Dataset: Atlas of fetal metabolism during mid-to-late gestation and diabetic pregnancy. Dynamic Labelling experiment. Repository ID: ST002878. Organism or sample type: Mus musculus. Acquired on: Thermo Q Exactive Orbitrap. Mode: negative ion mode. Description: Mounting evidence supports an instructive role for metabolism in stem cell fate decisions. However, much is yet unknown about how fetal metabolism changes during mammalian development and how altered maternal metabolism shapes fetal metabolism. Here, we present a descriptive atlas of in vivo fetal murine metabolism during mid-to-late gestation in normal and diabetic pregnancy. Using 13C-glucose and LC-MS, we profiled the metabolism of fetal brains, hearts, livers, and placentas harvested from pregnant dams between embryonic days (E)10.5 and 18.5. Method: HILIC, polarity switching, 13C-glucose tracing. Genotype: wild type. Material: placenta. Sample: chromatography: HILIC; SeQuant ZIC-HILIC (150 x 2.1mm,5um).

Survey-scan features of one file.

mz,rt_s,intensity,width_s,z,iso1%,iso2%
325.1832,98,2.4e6,13,1,20,-
485.2809,98,2.2e6,13,1,30,-
885.5471,98,2.1e6,13,1,50,-
311.1677,98,2.1e6,13,-,-,-
265.1471,98,1.2e6,13,1,11,-
339.1987,98,1.0e6,13,-,-,-
834.5267,98,8.3e5,13,-,-,-
810.5270,98,6.5e5,9,-,-,-
297.1524,98,6.0e5,9,-,-,-
857.5160,98,3.8e5,9,-,-,-
786.5277,98,3.7e5,9,-,-,-
836.5394,98,3.2e5,9,-,-,-
747.5154,98,2.8e5,18,1,62,27
255.2321,101,5.3e7,12,1,17,1
283.2633,101,2.1e7,12,1,20,-
227.2006,101,1.6e7,9,1,15,-
281.2480,101,1.4e7,12,1,19,-
279.2322,101,1.0e7,12,1,19,-
303.2320,101,6.6e6,12,1,23,-
327.2320,101,4.5e6,12,1,24,-
253.2165,101,2.9e6,12,-,-,-
447.1329,101,2.7e6,12,1,20,-
697.2889,101,1.9e6,12,1,34,-
329.2477,101,1.1e6,12,-,-,-
331.2633,101,6.0e5,9,-,-,-
277.2165,101,6.0e5,12,-,-,-
305.2476,101,5.2e5,12,-,-,-
269.2480,101,5.0e5,12,-,-,-
271.2271,101,5.0e5,15,-,-,-
241.2165,101,5.0e5,12,-,-,-
297.2424,101,4.1e5,12,-,-,-
509.2865,101,3.6e5,9,-,-,-
722.5109,101,3.3e5,12,-,-,-
746.5107,101,3.3e5,15,-,-,-
766.5364,101,3.2e5,14,1,44,-
555.2709,101,3.0e5,12,-,-,-
299.2583,101,3.0e5,15,-,-,-
790.5359,101,2.6e5,12,1,55,-
308.2951,105,2.2e6,14,1,25,-
308.2589,105,8.7e5,11,-,-,-
